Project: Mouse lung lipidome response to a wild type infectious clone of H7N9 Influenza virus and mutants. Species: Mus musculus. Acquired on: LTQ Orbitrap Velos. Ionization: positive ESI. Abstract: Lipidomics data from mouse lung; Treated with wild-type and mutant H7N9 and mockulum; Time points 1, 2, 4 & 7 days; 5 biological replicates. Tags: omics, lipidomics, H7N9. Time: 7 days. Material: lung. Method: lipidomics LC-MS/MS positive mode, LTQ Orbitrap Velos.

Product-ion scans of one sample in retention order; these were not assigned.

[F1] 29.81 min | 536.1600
503.1048: 56, 415.0345: 587, 359.0267: 152, 355.0672: 23, 344.9744: 195, 341.0159: 109, 326.9643: 45, 299.0604: 999, 297.0805: 21, 281.0498: 806, 239.0930: 63, 225.0418: 32, 223.0621: 100, 221.0831: 122, 167.0546: 129, 149.0441: 532, 147.0648: 38

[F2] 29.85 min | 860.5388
808.5471: 46, 773.5035: 182, 677.4744: 57, 675.5256: 228, 653.5489: 125, 639.5862: 34, 529.9695: 40, 494.8151: 34, 280.3513: 36, 256.1301: 31, 242.1212: 32, 219.1758: 33, 207.9969: 700, 185.0764: 53, 184.0722: 999, 120.9658: 126

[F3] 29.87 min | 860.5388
843.8251: 52, 842.7087: 637, 828.6315: 88, 824.6383: 111, 801.6646: 116, 797.6158: 41, 773.6230: 389, 762.6620: 114, 754.7791: 39, 720.6021: 82, 719.6971: 67, 701.6989: 61, 693.5396: 49, 675.5917: 999, 673.7161: 47, 653.6451: 198, 576.4880: 43, 208.0639: 112

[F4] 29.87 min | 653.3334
653.3326: 999, 597.2712: 511, 541.2086: 128, 447.1674: 751, 417.1570: 187, 401.2065: 130, 391.1049: 483, 383.1963: 290, 361.0947: 142, 353.1858: 551, 323.1754: 183, 297.1237: 111, 245.0922: 406, 241.0610: 192, 211.0506: 116, 189.0301: 219, 147.0198: 109, 117.0095: 486

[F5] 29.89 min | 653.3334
597.2947: 266, 447.1541: 999, 417.2247: 31, 401.1732: 28, 391.0696: 215, 383.1717: 35, 369.2552: 38, 353.1658: 55, 339.1564: 24

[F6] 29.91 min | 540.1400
524.0724: 42, 523.2336: 999, 522.4502: 383, 521.5171: 126, 507.1842: 322, 505.5180: 42, 495.4417: 405, 494.4244: 62, 482.3443: 42, 479.3815: 107, 477.4990: 528, 459.3801: 63, 435.3707: 56, 399.2788: 47, 340.3396: 87, 284.0831: 53, 283.0611: 79, 281.1537: 41

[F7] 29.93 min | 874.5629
857.7760: 71, 856.6989: 999, 842.7325: 370, 838.8105: 87, 824.7244: 606, 816.6100: 82, 815.6052: 168, 814.5267: 96, 806.6375: 220, 787.6285: 300, 756.5149: 253, 733.6931: 114, 702.5720: 890, 689.7642: 969, 678.5405: 155, 524.5883: 93, 506.4702: 61, 184.0659: 96

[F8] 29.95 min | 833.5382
815.6133: 473, 801.6356: 167, 797.6520: 160, 783.6066: 253, 774.6743: 278, 773.6340: 168, 760.5508: 190, 747.5248: 999, 746.6343: 444, 745.6195: 214, 704.4666: 256, 649.6128: 215, 648.6616: 749, 552.4385: 178, 356.0516: 285, 355.1326: 460, 219.1613: 242, 184.0906: 242

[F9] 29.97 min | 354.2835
337.2615: 345, 336.3409: 102, 309.3059: 66, 267.0642: 41, 175.0616: 746, 103.0735: 999

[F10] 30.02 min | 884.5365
845.8780: 39, 836.5901: 33, 797.5017: 999, 590.3712: 31, 513.2335: 137, 509.3418: 39, 507.4953: 29, 465.2358: 78, 429.7121: 28, 305.9768: 45, 290.6839: 34, 227.1992: 315, 218.0529: 31, 184.0721: 467, 169.0119: 35, 154.1221: 29, 116.0217: 33, 95.0075: 30

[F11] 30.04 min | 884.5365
867.6536: 61, 866.6896: 304, 865.9468: 31, 848.6742: 76, 840.7759: 46, 839.6077: 25, 827.4806: 34, 826.4592: 46, 825.6013: 30, 799.4398: 41, 798.6566: 56, 797.5815: 999, 796.6260: 28, 786.5731: 37, 699.5963: 354, 624.5737: 77, 505.2899: 39, 227.2074: 54

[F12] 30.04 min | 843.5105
843.5052: 379, 689.7552: 60, 671.4883: 97, 507.2362: 278, 506.2327: 409, 505.2289: 221, 482.2357: 53, 458.2235: 80, 454.1277: 57, 408.2565: 64, 385.2727: 170, 361.2712: 141, 338.2746: 74, 337.2703: 86, 311.2371: 71, 293.2257: 67, 184.0721: 999, 120.9654: 119

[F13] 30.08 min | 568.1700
559.8014: 51, 551.5042: 68, 550.5151: 183, 549.5151: 34, 523.3677: 771, 521.9659: 36, 519.1837: 136, 510.2576: 37, 508.3956: 70, 505.4258: 999, 481.3289: 70, 477.5351: 56, 463.3719: 38, 427.3608: 65, 425.4679: 39, 371.1737: 41, 341.3487: 51, 239.0582: 93

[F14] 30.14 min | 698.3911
681.4257: 474, 680.4893: 999, 653.4337: 597, 640.0250: 148, 636.6479: 100, 635.7184: 335, 600.6302: 478, 578.5561: 125, 574.7139: 240, 557.5695: 477, 479.4283: 70, 396.3192: 73, 369.2307: 110, 313.3078: 125, 305.3624: 130, 295.1830: 140, 221.0554: 85, 184.0406: 262

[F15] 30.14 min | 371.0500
371.0527: 62, 355.0676: 22, 353.0419: 47, 329.0058: 107, 310.9953: 100, 268.9483: 93, 195.0348: 999, 192.8964: 22, 159.0141: 30, 116.9675: 150

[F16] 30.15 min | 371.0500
355.7775: 65, 355.0903: 923, 353.1651: 283, 352.3006: 46, 329.0491: 999, 326.2776: 29, 325.3296: 54, 311.2078: 175, 294.9636: 101, 283.1386: 51, 268.7733: 42, 259.1623: 427, 253.1815: 27, 241.2000: 137, 203.1265: 39, 195.0354: 234, 147.0909: 128, 129.0005: 148

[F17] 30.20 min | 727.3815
709.6458: 108, 670.5179: 21, 669.4425: 999, 668.8217: 64, 667.6278: 54, 654.4324: 472, 653.4196: 87, 629.6954: 113, 628.6630: 24, 607.6993: 30, 542.5603: 27

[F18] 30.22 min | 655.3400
625.4253: 30, 599.3658: 48, 450.0612: 29, 449.1641: 999, 448.1754: 910, 447.1915: 350, 418.2648: 25, 403.1890: 26, 402.2310: 33, 393.0735: 187, 392.0620: 206, 391.0965: 118, 385.1936: 33, 384.2318: 29, 371.1862: 34, 355.1708: 53, 354.1997: 60, 353.2558: 38

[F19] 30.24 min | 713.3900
695.3964: 204, 669.5197: 77, 668.5676: 48, 655.5365: 999, 654.5767: 170, 653.3652: 62, 650.9454: 61, 635.5360: 71, 628.3904: 42, 615.7197: 106, 572.6444: 124, 528.6202: 55, 523.3366: 60, 511.4477: 42, 496.4009: 121, 461.1790: 56, 408.9610: 42, 401.2113: 50

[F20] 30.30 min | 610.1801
418.9926: 81, 415.0340: 79, 400.9823: 126, 355.0678: 999, 344.9746: 55, 299.0601: 221, 285.0081: 373, 281.0495: 162, 266.9978: 55, 239.0934: 130, 225.0419: 21, 221.0830: 332, 184.0722: 37, 167.0547: 38, 149.0440: 210

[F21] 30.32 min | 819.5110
819.5041: 128, 665.4963: 34, 647.5000: 68, 634.5838: 36, 483.2491: 49, 465.2341: 30, 385.2722: 116, 337.2717: 333, 311.2360: 86, 296.8441: 26, 293.2252: 68, 185.0761: 79, 184.0721: 999, 131.0845: 32, 129.0541: 32, 124.9992: 26, 120.9652: 33, 95.0853: 34

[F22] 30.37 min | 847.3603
847.3588: 87, 699.3839: 40, 595.2322: 115, 577.2231: 223, 447.1596: 37, 368.4227: 31, 345.8041: 32, 284.1831: 35, 218.9584: 35, 195.0349: 166, 185.0750: 115, 184.0720: 999, 124.9991: 48, 120.9669: 40

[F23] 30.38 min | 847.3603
829.7189: 999, 815.6406: 412, 811.6786: 226, 797.6169: 366, 788.6327: 287, 787.8373: 356, 760.7107: 191, 706.6659: 243, 662.7112: 997, 653.4686: 215, 595.4075: 428, 577.2944: 541, 565.4037: 225, 563.3632: 233, 497.5041: 337, 496.4963: 391, 195.0193: 370, 184.0341: 260

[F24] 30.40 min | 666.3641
621.3067: 999, 565.2445: 125, 509.1819: 407, 453.1200: 83, 433.1516: 59, 335.1751: 92, 279.1129: 84, 271.2042: 68, 223.0504: 39, 215.1417: 28

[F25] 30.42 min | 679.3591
662.4529: 177, 661.5164: 999, 660.5700: 396, 642.6840: 207, 635.2471: 142, 634.5627: 322, 623.4968: 188, 622.3663: 168, 621.4309: 250, 606.4066: 350, 605.5274: 269, 581.6313: 167, 494.4738: 290, 435.3052: 115, 423.4037: 197, 387.0398: 120, 367.1898: 140, 217.1187: 118

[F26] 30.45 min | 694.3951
677.5182: 109, 676.5164: 770, 675.7142: 254, 650.2529: 141, 649.4987: 411, 648.4783: 218, 636.4811: 180, 631.5436: 243, 622.3553: 116, 621.3964: 999, 620.6121: 212, 613.5205: 163, 579.6159: 181, 564.3508: 93, 551.7066: 425, 550.8506: 103, 509.5322: 157, 183.9402: 129

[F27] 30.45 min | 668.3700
623.3127: 999, 622.3075: 102, 567.2485: 105, 511.1875: 248, 510.1855: 158, 509.1787: 31, 455.1275: 24, 454.1224: 35, 435.1575: 26, 434.1563: 29, 337.1822: 36, 336.1776: 52, 335.1733: 24, 280.1167: 53, 279.1135: 29, 273.2107: 23, 272.2054: 29, 223.0513: 22

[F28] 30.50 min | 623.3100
623.3135: 999, 435.1577: 194, 434.1554: 578, 433.1516: 347, 378.0927: 76, 377.0895: 71, 322.0309: 27, 321.0273: 40, 296.1115: 30, 295.1075: 36, 245.9996: 28, 244.9962: 99, 239.0455: 35, 223.0507: 25, 190.1662: 23, 189.1626: 29, 148.1193: 63, 147.1161: 108

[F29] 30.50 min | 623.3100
567.3469: 102, 566.3564: 214, 511.3117: 51, 510.2785: 172, 509.3009: 50, 454.1681: 69, 435.2075: 244, 434.2310: 999, 433.2182: 665, 378.1272: 108, 377.1436: 107, 352.2218: 65, 351.2059: 52, 321.0520: 62, 296.1192: 42, 295.1126: 48, 279.1588: 44, 239.0687: 43

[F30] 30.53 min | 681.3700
664.5066: 67, 663.5620: 217, 662.6319: 83, 639.4185: 81, 636.7925: 87, 635.7012: 115, 622.4596: 999, 621.4464: 313, 617.7349: 112, 583.6327: 98, 549.5133: 64, 518.5366: 108, 501.6881: 128, 500.5086: 222, 493.4218: 81, 411.3933: 84, 262.3156: 284, 183.1783: 56

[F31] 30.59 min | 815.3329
630.5482: 36, 195.0348: 705, 185.0757: 62, 184.0721: 999, 124.9994: 32, 116.9674: 267

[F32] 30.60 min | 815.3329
797.7314: 117, 796.6261: 111, 756.6135: 31, 716.7538: 24, 675.5654: 72, 674.5417: 149, 673.6396: 62, 634.5437: 56, 631.2864: 34, 630.6166: 557, 629.6112: 552, 628.7006: 47, 194.9819: 999, 183.9920: 207

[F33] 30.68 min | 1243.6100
1225.9376: 34, 1224.6526: 26, 1194.3654: 50, 1189.4037: 51, 1073.1136: 46, 1002.7821: 48, 981.6017: 29, 907.6865: 29, 906.8083: 27, 623.4329: 490, 622.3973: 999, 621.4542: 650, 565.5262: 24, 511.4271: 34, 510.3203: 45, 454.9888: 137, 453.2226: 50, 311.1936: 45

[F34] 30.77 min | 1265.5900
645.3674: 659, 644.3752: 999, 643.3882: 596

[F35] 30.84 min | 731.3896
713.6066: 284, 695.3024: 68, 689.3531: 51, 675.4790: 83, 672.5347: 73, 671.4678: 105, 668.6243: 56, 657.7137: 70, 646.5494: 61, 633.5923: 142, 621.3052: 78, 590.6331: 90, 546.4161: 59, 481.4566: 54, 471.2666: 47, 368.2524: 47, 185.0892: 88, 184.0287: 999

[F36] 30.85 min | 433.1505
433.1462: 182, 377.0764: 999, 335.1443: 34, 320.9946: 245, 279.0684: 189, 244.9482: 87, 222.9983: 58, 215.1646: 71

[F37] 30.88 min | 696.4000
679.5405: 113, 678.5508: 301, 677.7223: 68, 651.4576: 202, 638.3851: 60, 637.4010: 67, 636.4471: 60, 633.5253: 54, 623.3320: 85, 622.4185: 198, 621.4232: 999, 615.5693: 51, 609.4382: 52, 598.3461: 156, 572.3921: 51, 511.4718: 335, 311.2478: 67, 305.1573: 236

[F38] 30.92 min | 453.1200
453.1209: 999, 397.0588: 547, 297.1241: 57, 279.1137: 126, 241.0615: 257, 223.0510: 863, 205.0405: 19, 175.0149: 39, 159.0799: 42, 143.0851: 21

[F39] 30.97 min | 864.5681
846.6772: 132, 819.5667: 167, 801.5789: 303, 783.5984: 276, 777.7007: 28, 679.6721: 162, 647.5736: 69, 510.3292: 90, 509.3373: 70, 485.4033: 34, 473.4395: 27, 462.3248: 46, 461.2680: 41, 385.2941: 422, 361.3004: 602, 338.0656: 29, 337.2777: 999, 311.2563: 24

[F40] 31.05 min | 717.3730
699.6565: 836, 699.0258: 340, 672.5081: 338, 661.2770: 129, 659.4744: 180, 658.6047: 114, 657.5431: 611, 653.9232: 124, 620.3876: 149, 619.6123: 999, 600.8634: 136, 576.4899: 195, 535.4367: 115, 532.5499: 131, 527.1202: 115, 523.5449: 154, 447.5117: 136, 184.0641: 289

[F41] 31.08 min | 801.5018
801.5012: 273, 647.4932: 32, 643.2835: 77, 573.4650: 64, 555.4497: 31, 385.2712: 108, 337.2714: 340, 311.2346: 113, 293.2244: 80, 269.2273: 34, 199.1469: 38, 185.0758: 56, 184.0721: 999, 155.0094: 77, 135.1161: 31, 121.1006: 34, 109.1009: 25, 95.0850: 41

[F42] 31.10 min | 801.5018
784.5261: 118, 783.6287: 999, 765.7968: 64, 745.4719: 150, 741.4797: 52, 727.5604: 219, 709.6031: 125, 660.7351: 97, 647.6932: 130, 643.4070: 130, 616.5709: 161, 573.6655: 83, 465.3206: 77, 385.3042: 303, 337.3184: 414, 311.2578: 92, 293.2786: 59, 184.0470: 160

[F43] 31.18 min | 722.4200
623.3121: 34, 185.0758: 46, 184.0721: 367, 102.1180: 24, 101.1150: 280, 100.1117: 999

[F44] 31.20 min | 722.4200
705.5977: 770, 704.6434: 513, 678.5157: 159, 677.6089: 247, 659.5612: 288, 641.6770: 101, 631.6283: 99, 623.3773: 999, 622.5023: 225, 598.5663: 193, 581.6461: 266, 579.6821: 105, 537.6136: 149, 504.5099: 102, 448.3875: 99, 364.3310: 138, 185.0677: 145, 184.0799: 340

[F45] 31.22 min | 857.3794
801.4178: 133, 770.4722: 999, 769.4633: 121, 748.5677: 31, 745.3539: 138, 689.2925: 62, 548.1937: 34, 503.1830: 77, 486.2041: 73, 485.1990: 87, 473.1942: 31, 465.2368: 45, 455.1821: 62, 369.1807: 154, 306.9795: 70, 305.9786: 185, 185.0739: 42, 184.0721: 437

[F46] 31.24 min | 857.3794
839.6891: 246, 838.7256: 41, 825.7539: 48, 821.5784: 61, 813.6411: 64, 807.7091: 60, 802.5681: 45, 801.5018: 534, 797.6726: 42, 770.6077: 999, 769.5396: 320, 716.6545: 42, 672.7416: 238, 654.8370: 38, 503.2839: 69, 479.2956: 40, 473.3912: 57, 184.0576: 42

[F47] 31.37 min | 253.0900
236.1806: 43, 235.1807: 999, 225.1352: 60, 217.1760: 232, 211.0111: 875, 207.2604: 80, 197.1764: 102, 196.0609: 53, 195.0248: 776, 193.1916: 238, 179.1332: 30, 177.8479: 30, 177.1959: 54, 168.9951: 96, 155.0424: 28, 151.1994: 38, 123.1034: 59, 111.0914: 56

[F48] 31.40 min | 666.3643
621.3068: 999, 565.2448: 121, 509.1821: 409, 453.1202: 92, 433.1515: 53, 335.1750: 99, 279.1129: 90, 271.2041: 76, 223.0506: 32, 215.1418: 31

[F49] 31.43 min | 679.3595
662.6400: 522, 661.6541: 999, 660.9384: 459, 656.6263: 227, 634.4829: 298, 633.7335: 167, 622.4685: 167, 621.3534: 168, 620.3877: 223, 619.5088: 346, 616.6533: 397, 615.5803: 206, 598.4460: 180, 585.6920: 145, 563.5979: 151, 435.3333: 194, 381.3492: 192, 184.0978: 437

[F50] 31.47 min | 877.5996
716.4618: 21, 660.3970: 44, 554.3557: 116, 498.2928: 87, 470.2252: 89, 442.2301: 21, 396.2108: 51, 364.1846: 276, 346.1760: 22, 336.1897: 630, 219.1729: 999, 207.1729: 26, 184.0721: 53, 163.1109: 114

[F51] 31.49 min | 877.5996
859.5582: 41, 776.5656: 70, 772.6102: 133, 688.5295: 265, 660.4663: 96, 632.3728: 330, 631.7406: 64, 614.3505: 118, 576.2844: 999, 558.2520: 315, 554.4041: 44, 526.2454: 88, 470.1897: 640, 396.1898: 356, 364.1548: 280, 346.1082: 50, 336.2131: 77, 219.0797: 302

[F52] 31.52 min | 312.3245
295.2119: 431, 294.2828: 999, 284.3282: 87, 277.1380: 86, 276.3027: 386, 271.1336: 62, 270.1489: 123, 268.0679: 61, 267.2319: 326, 266.1708: 90, 256.2319: 117, 253.2422: 80, 252.2374: 138, 238.1508: 121, 237.2761: 85, 183.1534: 98, 180.1680: 75, 164.1311: 105

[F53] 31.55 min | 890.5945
872.6409: 457, 858.6776: 132, 845.6470: 143, 831.4836: 284, 827.7601: 146, 803.5642: 526, 771.7454: 181, 724.3923: 219, 718.5303: 563, 705.7451: 999, 606.3022: 170, 512.3375: 131, 505.3193: 125, 485.3551: 123, 387.3440: 590, 385.3814: 289, 363.3818: 440, 361.3007: 308

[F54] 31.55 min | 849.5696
660.3987: 52, 604.3346: 28, 576.2674: 40, 554.3573: 47, 498.2938: 97, 470.2249: 108, 396.2102: 34, 364.1846: 269, 346.1741: 45, 336.1899: 514, 219.1729: 999, 184.0722: 96, 163.1108: 209

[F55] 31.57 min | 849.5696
832.6030: 527, 831.8700: 279, 776.5353: 588, 775.5778: 62, 720.4666: 311, 688.4589: 313, 664.6462: 54, 632.2878: 555, 614.4062: 613, 576.3263: 999, 558.3435: 967, 557.5298: 143, 526.2747: 97, 470.2609: 409, 396.2202: 527, 364.1982: 99, 336.2330: 38, 219.1649: 336

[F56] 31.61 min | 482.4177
465.4000: 166, 464.3667: 270, 437.4745: 228, 436.7793: 26, 424.5186: 25, 423.4735: 23, 419.3720: 522, 135.0353: 999, 117.0990: 21, 107.1161: 27

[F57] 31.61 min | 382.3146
382.3114: 127, 339.9821: 31, 289.0728: 35, 258.2611: 33, 151.0800: 38, 119.0700: 49, 112.0775: 34, 103.0748: 999, 101.1155: 35

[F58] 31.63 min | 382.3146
365.2862: 136, 364.2814: 223, 347.4003: 35, 338.4197: 21, 337.2980: 230, 336.2527: 43, 320.1305: 22, 175.0599: 446, 103.0682: 999

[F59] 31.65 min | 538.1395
478.8638: 168, 419.8491: 181, 417.0326: 521, 416.0328: 95, 361.0241: 132, 346.9717: 198, 343.0126: 109, 301.0569: 688, 300.0612: 272, 299.0600: 531, 283.0467: 511, 282.0497: 176, 281.0495: 442, 184.0721: 285, 167.0542: 109, 151.0403: 146, 149.0439: 555, 104.1064: 999

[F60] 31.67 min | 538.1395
521.0638: 999, 519.4910: 30, 505.1501: 322, 504.4763: 27, 493.5221: 77, 492.5161: 54, 475.4541: 45, 283.0218: 108, 282.0703: 41, 281.0022: 82

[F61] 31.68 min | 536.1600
503.1037: 83, 449.1464: 34, 415.0343: 609, 393.0842: 29, 359.0263: 164, 344.9740: 163, 341.0161: 103, 326.9636: 47, 299.0600: 999, 297.0813: 26, 281.0495: 815, 239.0930: 57, 225.0408: 20, 223.0623: 90, 221.0830: 124, 167.0543: 114, 149.0439: 526, 147.0645: 37

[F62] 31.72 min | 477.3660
460.1739: 999, 459.3532: 414, 444.2022: 42, 435.3188: 56, 432.3203: 72, 421.2513: 41, 419.3355: 40, 417.3820: 38, 403.2275: 43, 370.1913: 150, 369.1436: 42, 341.2315: 39, 296.0815: 68, 295.1122: 47, 255.0867: 28, 222.0593: 35, 221.1789: 29, 136.8900: 38

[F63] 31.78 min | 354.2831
337.2267: 364, 336.3568: 124, 309.2651: 51, 266.9683: 39, 175.0330: 716, 103.0440: 999

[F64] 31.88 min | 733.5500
716.5953: 45, 715.6140: 85, 635.6262: 25, 449.3561: 126, 184.9885: 148, 183.9998: 999

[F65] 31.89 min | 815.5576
480.2151: 39, 479.2110: 165, 462.2040: 89, 461.2007: 271, 337.2710: 73, 195.0016: 61, 185.0757: 56, 184.0720: 999, 176.9910: 38, 142.9471: 23, 124.9990: 55, 124.9368: 51

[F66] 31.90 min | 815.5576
815.5634: 337, 799.6538: 63, 798.5422: 240, 771.5240: 69, 756.6259: 33, 753.6688: 75, 735.5631: 54, 687.4854: 33, 675.6401: 52, 644.5034: 161, 631.6299: 808, 630.8181: 99, 629.6292: 52, 481.3174: 41, 462.2175: 100, 461.2220: 193, 337.2653: 999, 184.0254: 175

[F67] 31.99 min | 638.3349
582.2419: 999, 581.2379: 158, 526.1799: 386, 525.1763: 127, 470.1171: 39, 469.1132: 26, 415.0342: 23, 394.0874: 71, 393.0836: 98, 338.0244: 33, 337.0216: 49, 184.0719: 65, 109.1006: 32

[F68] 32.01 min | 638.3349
621.4344: 124, 620.5382: 42, 593.6015: 54, 583.2908: 42, 582.3274: 999, 581.4485: 160, 575.4816: 74, 533.2155: 28, 431.1191: 44

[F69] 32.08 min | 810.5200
793.6227: 37, 792.6862: 165, 778.6755: 37, 767.6217: 23, 751.7136: 123, 750.5774: 45, 723.6104: 80, 712.6866: 37, 669.6886: 81, 627.7726: 35, 625.5853: 999, 623.7754: 20, 603.7070: 79, 341.3915: 28, 207.9616: 46, 184.0445: 124

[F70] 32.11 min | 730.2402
712.5338: 39, 711.5933: 23, 670.5214: 74, 667.1329: 426, 651.1511: 55, 589.5681: 54, 519.1099: 83, 445.1089: 900, 429.0668: 999, 371.0835: 647, 355.0370: 380, 341.0863: 38, 297.0258: 152, 281.0298: 127, 266.9715: 36, 222.9547: 169, 206.9944: 62, 183.9704: 60

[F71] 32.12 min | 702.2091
685.5829: 298, 684.6557: 539, 683.6547: 254, 667.2518: 668, 666.5733: 341, 657.5240: 142, 644.4182: 216, 642.4903: 120, 639.6724: 110, 615.5802: 110, 445.2258: 999, 429.1157: 665, 371.2055: 421, 364.3752: 252, 355.1309: 166, 297.1594: 147, 281.1051: 111, 223.1136: 148

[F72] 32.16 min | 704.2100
686.6086: 439, 685.6095: 184, 669.2668: 335, 668.3552: 80, 659.5516: 131, 644.6199: 99, 563.5265: 126, 519.3962: 85, 447.1394: 217, 445.2068: 115, 431.1834: 166, 430.2049: 80, 429.3714: 78, 372.3253: 80, 357.1196: 96, 355.0560: 103, 223.0537: 75, 184.0476: 999

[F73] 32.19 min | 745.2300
727.6727: 463, 726.6685: 191, 700.7158: 99, 688.5145: 102, 687.5764: 155, 686.5770: 340, 685.6776: 459, 684.8165: 99, 647.6361: 406, 621.5114: 163, 604.7627: 139, 603.6844: 87, 562.3881: 83, 560.6814: 88, 537.6202: 82, 461.5142: 84, 185.0543: 142, 184.1103: 999

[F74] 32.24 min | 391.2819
373.3087: 106, 279.1367: 988, 261.0167: 262, 233.1386: 23, 167.0125: 182, 148.9781: 999, 113.0485: 354
